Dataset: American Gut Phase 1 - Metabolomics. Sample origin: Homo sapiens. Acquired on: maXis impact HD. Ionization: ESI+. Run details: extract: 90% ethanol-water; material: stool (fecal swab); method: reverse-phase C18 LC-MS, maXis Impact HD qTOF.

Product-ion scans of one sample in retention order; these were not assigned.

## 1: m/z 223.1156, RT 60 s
{"m_z": [119.072,158.096,176.107,177.110,223.117],
 "ab": [10,22,100,11,3]}

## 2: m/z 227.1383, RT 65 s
{"m_z": [87.043,99.078,123.090,141.097,169.058,181.950,186.956,209.127,210.126,227.139],
 "ab": [7,8,24,9,7,11,16,35,7,100]}

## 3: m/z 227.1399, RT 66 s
{"m_z": [112.049,123.092,161.970,163.944,181.956,186.951,187.967,204.966,209.128,227.140],
 "ab": [8,10,13,16,11,8,8,12,31,100]}

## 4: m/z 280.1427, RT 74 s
{"m_z": [84.079,85.099,116.065,119.049,136.075,149.021,192.105,201.057,228.857,240.142],
 "ab": [10,9,10,28,100,10,10,9,9,10]}

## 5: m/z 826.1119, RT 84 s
{"m_z": [188.065,197.034,205.098,288.936,460.936,477.988,622.033,623.023,644.013,644.093],
 "ab": [14,11,35,16,13,10,100,15,19,10]}

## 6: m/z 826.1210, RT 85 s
{"m_z": [188.070,205.046,205.097,309.947,404.466,413.981,540.015,622.029,623.031,644.017],
 "ab": [24,10,13,9,7,7,8,100,12,33]}

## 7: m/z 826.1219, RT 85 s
{"m_z": [146.059,188.068,205.096,413.977,557.567,603.028,622.034,623.031,624.031,644.015],
 "ab": [10,13,14,8,6,8,100,16,10,20]}

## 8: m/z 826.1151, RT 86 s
{"m_z": [188.072,189.076,205.098,206.100,475.994,540.005,622.028,623.026,644.011,645.013],
 "ab": [15,7,9,8,7,7,100,9,25,8]}

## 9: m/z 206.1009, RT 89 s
{"m_z": [115.056,118.064,132.080,143.072,144.080,146.060,159.089,170.059,188.070,189.074],
 "ab": [3,13,3,4,7,35,5,4,100,10]}

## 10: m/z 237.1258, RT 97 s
{"m_z": [119.035,119.072,141.097,145.099,172.109,190.088,190.122,191.124,213.897,219.113],
 "ab": [8,71,8,12,13,8,100,11,8,9]}

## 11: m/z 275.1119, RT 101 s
{"m_z": [153.078,157.092,169.188,171.142,235.112,237.076,255.120,258.137,265.115,275.110],
 "ab": [7,10,5,6,7,7,5,6,5,100]}

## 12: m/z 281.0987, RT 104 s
{"m_z": [136.063,137.069,149.027,152.071,162.039,166.083,216.067,233.894,261.898,281.099],
 "ab": [100,5,5,6,39,7,5,5,5,57]}

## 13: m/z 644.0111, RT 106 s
{"m_z": [101.073,201.088,327.212,334.687,353.963,500.220,534.177,602.025,641.000,644.013],
 "ab": [5,5,4,4,4,4,7,8,21,100]}

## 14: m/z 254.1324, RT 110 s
{"m_z": [87.044,89.060,103.033,120.082,133.085,177.113,207.121,208.085,239.149],
 "ab": [3,28,5,4,10,9,12,4,100]}

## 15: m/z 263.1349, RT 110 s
{"m_z": [86.099,133.084,177.104,198.099,203.083,243.110,244.112,250.950,261.130,263.136],
 "ab": [9,8,6,7,8,11,7,7,100,20]}

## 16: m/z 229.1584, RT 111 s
{"m_z": [86.096,112.047,116.071,117.073,132.103,184.147,186.966,187.938,208.096,214.097],
 "ab": [42,4,100,6,6,5,11,5,5,5]}

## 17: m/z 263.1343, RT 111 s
{"m_z": [127.091,144.079,154.122,159.088,160.994,161.135,189.072,245.089,261.131,263.135],
 "ab": [8,14,7,11,7,8,39,14,100,64]}

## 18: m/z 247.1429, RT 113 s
{"m_z": [97.988,118.065,124.085,146.059,153.105,188.071,189.069,214.105,235.948,247.147],
 "ab": [5,11,8,14,5,100,12,5,5,28]}

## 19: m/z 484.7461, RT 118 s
{"m_z": [131.080,159.077,171.081,173.089,301.049,320.167,405.714,406.211,406.717,422.710],
 "ab": [17,20,7,11,8,8,100,23,14,8]}

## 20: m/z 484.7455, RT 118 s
{"m_z": [159.074,173.093,217.021,261.123,319.668,400.226,405.709,406.209,411.194,482.210],
 "ab": [9,20,9,10,10,11,100,42,9,13]}

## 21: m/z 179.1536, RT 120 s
{"m_z": [86.091,109.075,113.071,119.048,123.971,126.051,129.101,152.950,175.114,179.154],
 "ab": [4,9,3,10,5,5,5,4,5,100]}

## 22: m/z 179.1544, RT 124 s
{"m_z": [109.074,119.049,129.101,130.099,132.081,143.062,160.953,161.000,161.026,179.155],
 "ab": [6,8,3,5,6,5,3,3,4,100]}

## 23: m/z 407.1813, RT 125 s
{"m_z": [130.066,144.082,146.058,186.090,188.070,230.084,261.122,276.121,334.132,407.177],
 "ab": [26,21,14,19,95,33,83,26,44,100]}

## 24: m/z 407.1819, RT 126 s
{"m_z": [130.069,144.077,146.059,188.071,189.074,261.124,262.128,278.137,334.133,407.186],
 "ab": [14,17,23,100,22,70,18,15,45,58]}

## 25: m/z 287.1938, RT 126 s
{"m_z": [86.061,86.096,113.005,121.065,142.123,143.126,285.183,287.196],
 "ab": [4,4,3,3,100,18,9,11]}

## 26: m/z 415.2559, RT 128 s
{"m_z": [116.069,171.150,173.124,187.107,199.145,213.125,217.117,300.195,397.243,415.260],
 "ab": [34,35,14,29,56,15,100,71,24,22]}

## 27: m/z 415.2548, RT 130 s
{"m_z": [116.071,136.064,162.040,171.148,217.118,281.101,282.100,300.190,397.242,415.254],
 "ab": [24,56,31,18,69,100,18,51,23,25]}

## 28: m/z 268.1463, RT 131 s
{"m_z": [120.082,121.088,130.980,136.085,147.108,153.007,177.101,205.094,244.163,256.121],
 "ab": [100,14,13,12,20,11,65,11,30,13]}

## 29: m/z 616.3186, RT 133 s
{"m_z": [213.124,243.944,245.937,246.921,247.932,289.943,393.973,413.972,455.990,475.993],
 "ab": [100,53,93,41,45,42,44,44,46,46]}

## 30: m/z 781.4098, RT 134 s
{"m_z": [171.109,187.106,199.107,355.199,356.203,367.193,553.298,564.039,595.321,781.407],
 "ab": [13,100,18,17,14,29,35,16,15,96]}

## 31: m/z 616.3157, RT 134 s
{"m_z": [212.915,213.122,245.936,269.936,274.935,287.947,289.946,393.970,413.237,540.007],
 "ab": [43,100,40,31,35,33,43,43,33,34]}

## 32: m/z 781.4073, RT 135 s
{"m_z": [138.057,169.096,187.108,199.107,278.155,355.197,367.198,453.235,553.299,781.409],
 "ab": [15,9,55,15,13,40,25,10,17,100]}

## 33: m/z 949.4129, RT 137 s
{"m_z": [126.056,138.055,168.065,186.077,204.087,354.738,366.133,385.208,386.210,656.350],
 "ab": [13,18,32,19,100,11,45,34,19,29]}

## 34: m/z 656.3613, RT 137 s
{"m_z": [143.118,144.064,171.111,199.107,204.086,288.158,385.208,386.212,486.252,656.363],
 "ab": [11,10,30,15,20,34,100,20,12,67]}

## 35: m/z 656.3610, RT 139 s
{"m_z": [143.124,171.113,191.103,199.108,288.154,296.160,385.208,386.213,486.250,656.361],
 "ab": [11,29,15,12,16,8,100,29,14,97]}

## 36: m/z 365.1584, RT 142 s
{"m_z": [305.156,306.158,363.162,365.159],
 "ab": [14,6,100,9]}

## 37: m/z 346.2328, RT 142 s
{"m_z": [89.059,133.087,134.087,177.111,187.107,215.099,327.202,328.206,329.211,344.228],
 "ab": [25,37,5,17,7,4,100,35,4,5]}

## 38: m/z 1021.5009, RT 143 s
{"m_z": [126.054,138.056,185.096,204.085,213.128,274.092,288.153,385.206,656.368,859.437],
 "ab": [11,18,11,19,12,13,22,100,32,16]}

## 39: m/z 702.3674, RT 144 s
{"m_z": [159.110,186.073,187.110,199.106,201.087,316.149,387.223,417.196,626.322,702.368],
 "ab": [14,9,20,17,26,52,23,10,11,100]}

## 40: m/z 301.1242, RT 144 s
{"m_z": [86.098,120.082,132.099,166.143,185.133,199.092,239.123,243.137,299.176,301.122],
 "ab": [11,13,14,12,13,16,12,17,12,100]}

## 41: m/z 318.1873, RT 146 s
{"m_z": [84.079,85.027,86.097,116.068,139.077,213.115,244.104,259.116,296.703,318.191],
 "ab": [8,11,10,8,7,7,9,7,8,100]}

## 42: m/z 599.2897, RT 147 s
{"m_z": [204.086,430.058,437.241,493.209,560.451,579.271,583.266,596.335,597.328,599.289],
 "ab": [4,3,13,3,4,3,4,7,4,100]}

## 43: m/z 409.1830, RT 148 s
{"m_z": [129.092,136.074,202.021,288.145,326.981,407.187,409.183],
 "ab": [4,4,4,4,3,94,100]}

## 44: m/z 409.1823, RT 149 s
{"m_z": [164.108,221.126,229.121,261.170,272.017,363.163,371.214,407.028,407.190,409.184],
 "ab": [3,2,2,2,2,2,3,2,41,100]}

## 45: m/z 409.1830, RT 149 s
{"m_z": [349.184,407.188,409.182],
 "ab": [17,100,43]}

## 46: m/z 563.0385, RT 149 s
{"m_z": [167.085,293.014,294.018,295.008,311.022,481.259,560.225],
 "ab": [3,100,10,13,5,4,3]}

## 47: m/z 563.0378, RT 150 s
{"m_z": [142.125,211.037,247.051,293.012,294.019,295.013,305.075,487.192,554.743,560.265],
 "ab": [8,6,7,100,6,13,6,6,6,12]}

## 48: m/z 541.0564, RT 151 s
{"m_z": [156.013,271.032,272.036,273.028,283.232,357.259,373.086,458.207,459.287,538.294],
 "ab": [38,100,8,12,6,5,5,5,8,6]}

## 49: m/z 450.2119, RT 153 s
{"m_z": [101.046,130.085,136.076,141.099,187.110,201.114,342.151,353.074,373.133,380.869],
 "ab": [75,90,96,100,71,77,88,78,92,90]}

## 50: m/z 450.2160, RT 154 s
{"m_z": [104.999,107.087,121.104,144.103,313.228,407.186,447.213,447.722,448.288,450.217],
 "ab": [18,19,24,29,17,30,15,21,21,100]}

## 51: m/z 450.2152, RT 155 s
{"m_z": [116.072,136.076,194.080,256.157,302.111,352.145,407.190,442.440,448.253,450.217],
 "ab": [11,23,12,11,12,13,13,11,11,100]}

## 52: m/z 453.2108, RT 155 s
{"m_z": [80.059,132.103,210.070,267.110,319.135,328.209,344.189,450.214,451.214,453.213],
 "ab": [2,2,2,2,2,3,4,5,44,100]}

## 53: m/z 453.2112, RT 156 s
{"m_z": [121.100,139.112,328.216,329.216,393.203,450.217,451.215,453.213],
 "ab": [3,3,5,3,7,4,96,100]}

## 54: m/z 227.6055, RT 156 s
{"m_z": [111.079,139.053,152.062,161.064,163.027,176.119,183.079,189.045,205.092,207.054],
 "ab": [24,35,19,38,64,26,58,36,91,100]}

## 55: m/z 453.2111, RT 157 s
{"m_z": [393.213,451.214,453.214],
 "ab": [13,100,27]}

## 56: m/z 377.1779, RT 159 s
{"m_z": [116.070,120.068,129.104,231.117,269.159,284.138,290.949,320.207,375.150,377.181],
 "ab": [11,11,15,11,13,10,11,9,14,100]}

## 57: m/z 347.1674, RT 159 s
{"m_z": [120.082,173.080,239.119,264.104,268.133,283.114,310.704,317.112,318.077,347.168],
 "ab": [7,6,6,6,7,10,9,6,6,100]}

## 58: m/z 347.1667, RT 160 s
{"m_z": [86.096,198.093,239.114,268.140,293.149,299.154,316.157,331.249,345.152,347.168],
 "ab": [7,5,10,7,6,6,6,5,11,100]}

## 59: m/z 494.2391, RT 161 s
{"m_z": [85.032,86.097,138.097,159.110,245.135,293.145,332.109,375.076,444.515,445.172],
 "ab": [71,100,79,92,81,69,85,81,75,94]}

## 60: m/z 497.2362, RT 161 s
{"m_z": [160.841,170.054,171.036,197.129,217.119,283.102,408.247,494.551,495.241,497.238],
 "ab": [3,3,3,4,3,3,3,4,65,100]}

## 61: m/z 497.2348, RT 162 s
{"m_z": [86.096,90.087,120.079,144.099,167.102,227.187,364.686,385.209,495.240,497.237],
 "ab": [1,2,1,1,2,2,2,2,40,100]}

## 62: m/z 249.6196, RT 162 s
{"m_z": [89.060,160.058,161.066,163.029,183.076,189.044,205.089,207.055,227.104,233.069],
 "ab": [25,16,36,33,18,41,40,21,100,54]}

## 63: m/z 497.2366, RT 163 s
{"m_z": [437.235,495.242,497.237],
 "ab": [7,100,60]}

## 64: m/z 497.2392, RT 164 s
{"m_z": [437.236,438.239,495.240,497.241],
 "ab": [13,3,100,12]}

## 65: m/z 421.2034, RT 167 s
{"m_z": [120.081,127.148,160.089,179.059,210.108,275.161,287.152,300.173,328.127,421.203],
 "ab": [9,7,9,6,7,13,6,10,7,100]}

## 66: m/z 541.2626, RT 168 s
{"m_z": [136.075,437.247,481.268,534.208,539.268,541.262],
 "ab": [2,2,2,2,56,100]}

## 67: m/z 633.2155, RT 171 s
{"m_z": [203.068,204.087,314.090,315.095,332.099,472.109,490.121,508.136,630.338,633.222],
 "ab": [14,14,100,29,17,13,31,17,31,14]}

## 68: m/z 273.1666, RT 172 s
{"m_z": [81.070,116.073,128.109,215.088,221.034,228.113,238.119,255.142,261.124,273.167],
 "ab": [9,9,17,10,8,11,14,8,8,100]}

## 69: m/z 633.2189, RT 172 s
{"m_z": [230.067,314.086,332.099,490.120,491.121,508.129,509.133,569.319,615.199,633.217],
 "ab": [22,100,36,55,37,59,39,21,54,28]}

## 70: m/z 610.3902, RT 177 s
{"m_z": [89.060,133.085,177.112,591.358,592.358,593.363,608.386,610.392],
 "ab": [23,24,10,39,12,3,100,7]}

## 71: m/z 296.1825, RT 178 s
{"m_z": [80.053,89.060,107.067,111.072,124.081,133.085,146.095,155.099,177.112,283.176],
 "ab": [19,100,7,11,22,88,37,10,60,8]}

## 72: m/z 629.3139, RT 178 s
{"m_z": [193.103,204.085,258.126,281.154,296.679,456.288,569.320,627.223,627.321,629.314],
 "ab": [2,2,2,2,2,2,3,2,45,100]}

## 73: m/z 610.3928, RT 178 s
{"m_z": [89.060,133.085,177.112,221.137,591.358,592.362,593.363,608.385,610.390],
 "ab": [21,23,9,3,44,13,3,100,6]}

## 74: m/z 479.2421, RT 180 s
{"m_z": [133.098,175.110,179.004,180.099,201.122,295.152,301.148,354.229,477.271,479.245],
 "ab": [6,11,5,6,6,6,7,9,8,100]}

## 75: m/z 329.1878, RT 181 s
{"m_z": [89.060,133.085,144.076,166.089,177.115,188.104,210.116,221.135,232.127,311.073],
 "ab": [100,69,63,32,32,42,25,28,16,12]}

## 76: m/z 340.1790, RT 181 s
{"m_z": [89.060,126.041,177.110,309.243,315.657,323.100,331.213,337.992,338.165,340.177],
 "ab": [4,2,2,2,2,2,2,2,4,100]}

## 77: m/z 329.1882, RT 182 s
{"m_z": [89.060,102.067,133.085,144.077,166.089,177.112,188.105,210.119,283.173,327.192],
 "ab": [100,8,42,61,43,29,7,10,6,7]}

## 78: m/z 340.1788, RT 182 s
{"m_z": [89.060,164.194,177.115,181.988,188.108,197.077,252.084,330.189,338.174,340.179],
 "ab": [5,2,2,1,2,2,2,1,2,100]}

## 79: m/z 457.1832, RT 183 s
{"m_z": [136.077,164.070,172.089,200.080,228.080,271.081,314.089,332.100,333.101,457.185],
 "ab": [3,18,3,5,8,6,17,100,13,12]}

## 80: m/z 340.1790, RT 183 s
{"m_z": [85.065,144.086,145.047,145.081,168.109,177.115,285.139,294.271,338.168,340.179],
 "ab": [2,5,2,3,2,2,3,3,6,100]}

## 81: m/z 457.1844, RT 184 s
{"m_z": [164.071,172.084,228.078,229.072,270.104,314.085,315.092,332.099,333.100,457.185],
 "ab": [23,4,5,4,4,11,6,100,16,11]}

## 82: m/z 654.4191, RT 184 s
{"m_z": [89.060,131.070,133.087,177.112,221.137,265.165,635.385,636.383,652.409,654.418],
 "ab": [35,8,45,15,5,5,51,13,100,13]}

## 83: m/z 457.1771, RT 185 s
{"m_z": [136.077,164.070,165.071,228.079,271.088,286.092,314.091,332.099,333.101,334.108],
 "ab": [6,14,3,6,4,4,15,100,15,4]}

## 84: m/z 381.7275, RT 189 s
{"m_z": [89.059,133.085,144.077,166.088,177.112,188.104,210.118,232.129,373.216,373.715],
 "ab": [100,39,41,29,37,34,31,19,64,17]}

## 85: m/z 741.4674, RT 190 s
{"m_z": [87.042,89.059,133.086,134.089,175.098,177.114,221.135,723.443,724.437,741.469],
 "ab": [9,71,82,7,6,35,9,37,18,100]}

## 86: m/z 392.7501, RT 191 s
{"m_z": [89.059,102.068,133.085,155.099,177.113,188.103,199.126,221.138,384.234,391.193],
 "ab": [100,14,88,26,57,15,18,36,17,18]}

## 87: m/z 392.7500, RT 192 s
{"m_z": [89.060,124.079,133.085,144.076,155.098,177.112,199.126,221.139,384.237,391.196],
 "ab": [100,11,69,16,25,57,23,26,10,8]}

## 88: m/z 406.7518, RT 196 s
{"m_z": [80.054,89.060,102.069,124.080,133.085,146.095,155.101,177.112,199.126,221.140],
 "ab": [9,99,8,25,100,13,20,60,14,14]}

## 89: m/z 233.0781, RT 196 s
{"m_z": [149.009,159.119,186.187,187.188,188.072,200.026,210.089,218.744,230.863,233.080],
 "ab": [2,2,6,2,2,2,2,2,2,100]}

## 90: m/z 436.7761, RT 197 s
{"m_z": [80.054,89.059,133.085,134.088,166.090,177.113,199.126,221.139,428.261,435.224],
 "ab": [16,69,100,11,17,62,20,24,19,36]}

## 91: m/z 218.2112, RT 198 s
{"m_z": [85.014,85.027,176.965,185.076,185.960,194.038,194.074,199.147,200.206,218.209],
 "ab": [3,3,4,4,3,3,5,3,4,100]}

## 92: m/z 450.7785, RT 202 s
{"m_z": [80.054,89.060,102.067,133.085,146.094,155.099,177.111,178.120,199.126,221.139],
 "ab": [6,100,9,70,17,30,54,9,7,20]}

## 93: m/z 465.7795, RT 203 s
{"m_z": [87.043,89.059,103.041,133.086,147.066,199.124,344.177,450.273,450.772,458.781],
 "ab": [26,51,58,100,17,23,16,31,17,18]}

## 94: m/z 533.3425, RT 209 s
{"m_z": [89.059,133.086,166.090,177.112,193.049,221.138,237.077,524.821,525.328,527.811],
 "ab": [100,87,20,46,24,22,20,28,17,14]}

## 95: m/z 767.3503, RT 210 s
{"m_z": [343.164,385.177,501.190,502.190,519.198,520.201,521.203,642.269,765.335,767.351],
 "ab": [15,7,12,4,100,35,5,6,11,58]}

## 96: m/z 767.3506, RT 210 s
{"m_z": [343.164,385.172,501.189,519.197,520.202,521.206,642.268,643.268,765.330,767.350],
 "ab": [16,5,5,100,25,5,4,5,4,61]}

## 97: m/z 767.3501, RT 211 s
{"m_z": [343.165,344.164,385.171,501.188,519.198,520.200,642.255,643.271,765.336,767.348],
 "ab": [22,4,6,5,100,23,6,6,5,57]}

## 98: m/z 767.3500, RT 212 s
{"m_z": [343.165,344.174,473.200,501.188,519.198,520.198,521.202,642.266,765.327,767.349],
 "ab": [22,5,4,5,100,23,8,7,5,49]}

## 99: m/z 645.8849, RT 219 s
{"m_z": [89.060,133.085,177.112,221.136,634.896,637.373,637.877,643.409,643.911,645.887],
 "ab": [42,75,28,24,52,25,26,56,39,100]}

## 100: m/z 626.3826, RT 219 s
{"m_z": [89.061,133.085,177.114,199.127,221.139,245.936,247.933,541.009,623.032,624.032],
 "ab": [16,8,8,4,8,6,6,7,100,26]}

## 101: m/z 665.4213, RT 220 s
{"m_z": [89.059,133.087,177.110,193.049,221.142,237.077,656.911,657.413,659.381,665.417],
 "ab": [70,100,44,38,25,28,56,36,30,91]}

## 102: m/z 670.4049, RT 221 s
{"m_z": [89.060,117.090,133.087,177.112,199.125,221.139,243.151,659.385,667.902,668.404],
 "ab": [90,19,100,62,47,37,24,30,19,35]}

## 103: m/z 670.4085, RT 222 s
{"m_z": [89.060,133.084,147.065,155.102,177.112,199.129,204.085,250.110,668.398,670.402],
 "ab": [93,100,19,25,62,26,19,20,19,31]}

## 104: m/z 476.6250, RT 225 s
{"m_z": [89.060,102.067,111.075,124.080,133.085,146.095,155.099,177.111,199.128,221.141],
 "ab": [100,34,18,50,72,26,33,64,18,20]}

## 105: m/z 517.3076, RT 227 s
{"m_z": [89.060,126.020,133.085,177.111,337.254,462.267,463.269,480.280,481.278,498.288],
 "ab": [18,10,31,16,32,100,33,26,12,12]}

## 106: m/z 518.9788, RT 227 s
{"m_z": [89.060,126.022,133.085,166.090,177.111,221.138,337.250,462.269,463.271,480.282],
 "ab": [26,17,39,16,16,16,27,100,25,19]}

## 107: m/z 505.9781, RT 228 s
{"m_z": [87.043,89.058,102.067,124.082,133.086,155.099,166.090,177.112,199.132,221.139],
 "ab": [15,55,19,11,100,50,12,45,10,14]}

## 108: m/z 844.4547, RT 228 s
{"m_z": [81.034,165.093,175.107,193.049,237.074,297.176,385.240,550.061,616.127,844.458],
 "ab": [39,22,25,100,76,25,25,21,24,73]}

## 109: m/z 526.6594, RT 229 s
{"m_z": [89.059,133.085,144.079,166.090,177.112,188.104,199.126,210.112,221.138,243.154],
 "ab": [93,100,17,16,59,30,20,18,40,27]}

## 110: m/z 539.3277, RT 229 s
{"m_z": [89.060,102.068,133.087,144.078,148.002,177.113,210.117,221.136,243.148,413.264],
 "ab": [82,28,56,26,31,100,32,42,24,23]}

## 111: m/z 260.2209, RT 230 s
{"m_z": [87.045,88.078,104.066,119.084,155.073,165.093,200.202,230.255,242.214,260.222],
 "ab": [20,6,7,6,6,6,27,7,6,100]}

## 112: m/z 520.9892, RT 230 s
{"m_z": [89.059,102.069,124.081,133.087,142.091,146.093,155.098,177.112,221.136,464.264],
 "ab": [88,35,36,100,27,27,51,73,49,62]}

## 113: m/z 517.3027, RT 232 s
{"m_z": [126.022,208.064,227.146,337.253,462.267,463.271,464.272,480.279,481.280,498.287],
 "ab": [19,14,12,27,100,26,9,37,12,10]}

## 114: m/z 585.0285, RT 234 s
{"m_z": [89.060,124.082,133.085,134.090,166.089,177.111,199.124,221.137,243.150,558.019],
 "ab": [100,32,70,18,22,64,19,38,19,25]}

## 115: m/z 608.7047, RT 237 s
{"m_z": [89.059,124.080,133.086,177.113,180.105,221.140,243.151,276.157,303.169,323.154],
 "ab": [58,21,100,56,62,29,21,19,31,21]}

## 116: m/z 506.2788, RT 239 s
{"m_z": [89.059,131.083,133.088,166.091,177.112,221.139,355.264,356.268,373.277,408.313],
 "ab": [93,22,42,32,49,29,100,28,31,23]}

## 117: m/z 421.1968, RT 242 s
{"m_z": [141.094,223.146,229.132,257.128,301.159,303.134,304.144,327.113,369.243,421.197],
 "ab": [14,16,18,100,31,62,21,13,18,53]}

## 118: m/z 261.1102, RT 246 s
{"m_z": [133.101,135.114,137.132,166.990,181.086,207.116,231.102,240.123,255.178,261.112],
 "ab": [7,6,10,7,7,9,8,9,7,100]}
